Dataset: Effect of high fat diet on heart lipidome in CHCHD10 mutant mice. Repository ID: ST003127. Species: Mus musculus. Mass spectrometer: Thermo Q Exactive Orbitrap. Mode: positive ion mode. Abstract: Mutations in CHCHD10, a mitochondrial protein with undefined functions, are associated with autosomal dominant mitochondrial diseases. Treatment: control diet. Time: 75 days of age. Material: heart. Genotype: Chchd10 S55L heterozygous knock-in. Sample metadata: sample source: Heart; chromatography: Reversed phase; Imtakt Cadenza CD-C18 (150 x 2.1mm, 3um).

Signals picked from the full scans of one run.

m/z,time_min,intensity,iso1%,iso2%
784.583,5.82,3.1e5,-,-
302.305,5.84,3.1e6,19,2
284.294,5.84,6.9e5,25,-
598.349,5.84,2.7e5,36,-
299.305,5.86,3.3e5,13,-
712.519,5.86,2.0e5,35,-
550.289,5.88,1.2e6,30,5
504.307,5.88,1.0e6,31,5
450.357,5.88,5.1e5,28,-
369.124,5.88,5.1e5,24,-
572.271,5.88,3.6e5,28,-
387.289,5.88,2.3e5,30,-
668.493,5.92,3.1e5,28,-
342.336,5.92,2.5e5,24,-
476.373,5.92,2.0e5,41,-
518.321,5.94,3.0e6,26,-
270.315,5.94,1.2e6,19,-
534.295,5.94,7.5e5,25,-
603.298,5.94,2.3e5,27,-
776.571,5.94,2.3e5,36,-
475.296,5.96,2.0e5,-,-
612.364,5.98,2.8e5,48,-
393.297,5.98,2.5e5,-,-
624.467,5.98,2.4e5,48,-
256.299,6.00,1.1e6,20,-
588.365,6.00,4.5e5,36,-
732.545,6.00,2.8e5,33,-
506.359,6.00,2.4e5,32,-
621.332,6.00,2.3e5,40,-
594.352,6.02,3.8e5,35,25
368.351,6.04,5.5e5,25,-
658.509,6.04,2.2e5,46,-
580.440,6.04,1.9e5,-,-
556.303,6.06,3.8e5,28,-
688.519,6.06,2.8e5,-,-
569.307,6.06,2.3e5,-,-
556.440,6.06,2.3e5,-,-
1121.994,6.06,1.9e5,-,-
444.367,6.08,2.6e6,29,-
551.380,6.08,1.9e6,28,-
758.567,6.08,1.7e6,-,-
786.598,6.08,1.2e6,48,-
784.582,6.08,7.9e5,-,-
760.579,6.08,5.5e5,-,-
782.568,6.08,5.1e5,-,-
806.566,6.08,4.9e5,-,-
567.354,6.08,4.9e5,-,-
664.294,6.08,3.9e5,-,-
876.796,6.08,3.5e5,-,-
645.288,6.08,3.0e5,-,-
702.535,6.08,2.6e5,-,-
1065.682,6.10,2.2e6,69,24
629.314,6.10,1.0e6,33,-
612.323,6.10,8.5e5,30,-
504.344,6.10,7.2e5,47,-
606.306,6.10,5.0e5,-,-
1050.744,6.10,4.7e5,-,-
438.378,6.10,3.1e5,-,-
468.389,6.10,2.5e5,-,-
462.297,6.12,7.0e5,-,-
399.357,6.12,5.5e5,-,-
580.359,6.12,4.3e5,-,-
1055.641,6.14,1.1e6,-,-
644.492,6.14,2.6e5,-,-
454.291,6.16,9.7e5,-,-
391.283,6.16,7.7e5,-,-
1098.628,6.16,7.6e5,-,-
524.336,6.16,2.7e5,-,-
1029.625,6.18,2.7e6,31,32
478.327,6.18,2.7e6,26,-
515.312,6.18,1.2e6,-,-
765.985,6.18,9.3e5,70,-
651.444,6.18,7.1e5,-,-
459.246,6.18,2.7e5,-,-
627.407,6.18,2.6e5,-,-
414.357,6.18,2.3e5,-,-
586.307,6.20,1.7e6,25,-
603.298,6.20,1.7e6,-,-
580.291,6.20,8.0e5,-,-
674.438,6.20,5.5e5,-,-
598.264,6.20,5.5e5,-,-
594.375,6.20,5.1e5,-,-
313.273,6.20,4.2e5,-,-
470.382,6.22,1.7e6,33,-
452.372,6.22,1.1e6,28,-
554.390,6.22,5.0e5,-,-
638.277,6.22,4.9e5,-,-
530.323,6.23,1.2e6,38,-
600.467,6.25,5.0e5,-,-
1062.684,6.25,4.5e5,-,-
636.357,6.27,1.1e6,-,-
613.351,6.27,6.0e5,-,-
1023.721,6.27,5.0e5,-,-
486.345,6.27,4.7e5,-,-
1079.770,6.29,4.1e6,55,18
527.385,6.29,1.3e6,-,-
1056.782,6.29,1.3e6,-,-
346.332,6.29,1.0e6,-,-
619.366,6.29,8.2e5,-,-
1049.735,6.29,7.9e5,-,-
550.350,6.29,7.4e5,-,-
566.347,6.29,7.3e5,-,-
570.456,6.29,5.6e5,-,-
684.503,6.29,5.3e5,-,-
1095.744,6.29,4.9e5,-,-
1015.741,6.29,4.9e5,-,-
562.310,6.29,4.5e5,-,-
671.336,6.29,3.9e5,-,-
702.534,6.29,3.7e5,-,-
658.508,6.29,3.5e5,-,-
1072.727,6.31,3.4e6,57,15
1043.701,6.31,1.5e6,80,26
522.395,6.31,1.2e6,-,-
546.340,6.31,9.0e5,-,-
511.388,6.31,7.5e5,-,-
1065.682,6.31,6.8e5,66,-
522.322,6.31,6.6e5,-,-
612.322,6.31,5.0e5,-,-
1030.680,6.31,4.7e5,-,-
629.315,6.31,4.7e5,-,-
522.302,6.31,4.3e5,-,-
571.357,6.31,3.2e5,-,-
286.310,6.33,1.5e6,26,-
522.387,6.33,9.3e5,-,-
339.288,6.33,8.5e5,18,-
982.682,6.35,1.1e6,51,-
1004.664,6.35,9.5e5,64,-
556.440,6.35,5.6e5,-,-
482.404,6.35,4.3e5,-,-
976.641,6.35,3.5e5,-,-
637.360,6.35,3.2e5,-,-
614.380,6.35,2.2e5,-,-
313.273,6.37,1.0e6,21,-
492.248,6.37,7.2e5,-,-
997.621,6.37,5.2e5,74,-
1026.646,6.37,5.0e5,-,-
463.130,6.37,3.2e5,-,-
480.157,6.37,2.9e5,-,-
282.278,6.37,2.5e5,-,-
445.119,6.37,2.2e5,-,-
636.421,6.37,2.1e5,-,-
971.605,6.37,1.9e5,86,-
949.622,6.37,1.9e5,-,-
907.576,6.39,1.1e6,49,-
436.281,6.39,1.1e6,-,-
929.558,6.39,7.4e5,-,-
951.539,6.39,3.9e5,-,-
414.357,6.39,3.2e5,-,-
514.230,6.39,3.0e5,-,-
598.385,6.39,2.3e5,-,-
355.069,6.39,1.9e5,-,-
560.226,6.39,1.9e5,-,-
498.256,6.41,1.3e6,26,-
512.415,6.41,5.4e5,25,-
558.318,6.41,3.4e5,37,-
372.289,6.41,3.2e5,22,-
583.234,6.41,2.0e5,-,-
392.312,6.45,8.8e5,31,-
415.388,6.45,6.6e5,26,-
602.319,6.45,3.0e5,-,-
496.398,6.45,1.9e5,-,-
940.635,6.47,8.7e5,46,15
666.432,6.47,8.5e5,38,8
586.347,6.47,6.4e5,24,-
408.286,6.47,5.7e5,32,-
962.617,6.47,5.5e5,47,-
984.600,6.47,2.8e5,-,-
309.325,6.47,2.0e5,-,-
538.349,6.49,2.1e6,31,-
531.315,6.49,1.9e6,23,-
540.365,6.49,7.8e5,31,-
614.482,6.49,3.6e5,-,-
593.287,6.49,2.9e5,35,-
562.348,6.49,2.7e5,30,-
476.321,6.49,2.5e5,-,-
542.321,6.49,2.4e5,-,-
688.413,6.49,2.3e5,40,-
599.302,6.49,2.3e5,-,-
616.292,6.49,2.2e5,-,-
354.336,6.49,2.1e5,-,-
1033.631,6.49,2.1e5,-,-
560.331,6.49,1.9e5,-,-
1029.614,6.49,1.9e5,-,-
973.695,6.51,4.0e6,54,19
525.308,6.51,2.4e6,-,-
995.677,6.51,2.3e6,54,11
469.341,6.51,1.2e6,34,-
346.332,6.51,1.1e6,23,-
1017.657,6.51,8.4e5,39,-
508.327,6.51,7.5e5,-,-
1030.680,6.51,5.6e5,54,-
468.388,6.51,4.7e5,-,-
1008.698,6.51,4.7e5,57,-
1037.723,6.51,4.6e5,59,-
547.289,6.51,3.5e5,-,-
1015.742,6.51,3.2e5,62,-
1011.649,6.51,3.0e5,66,-
1039.641,6.51,2.7e5,63,-
994.671,6.51,2.5e5,-,-
543.271,6.51,2.4e5,19,-
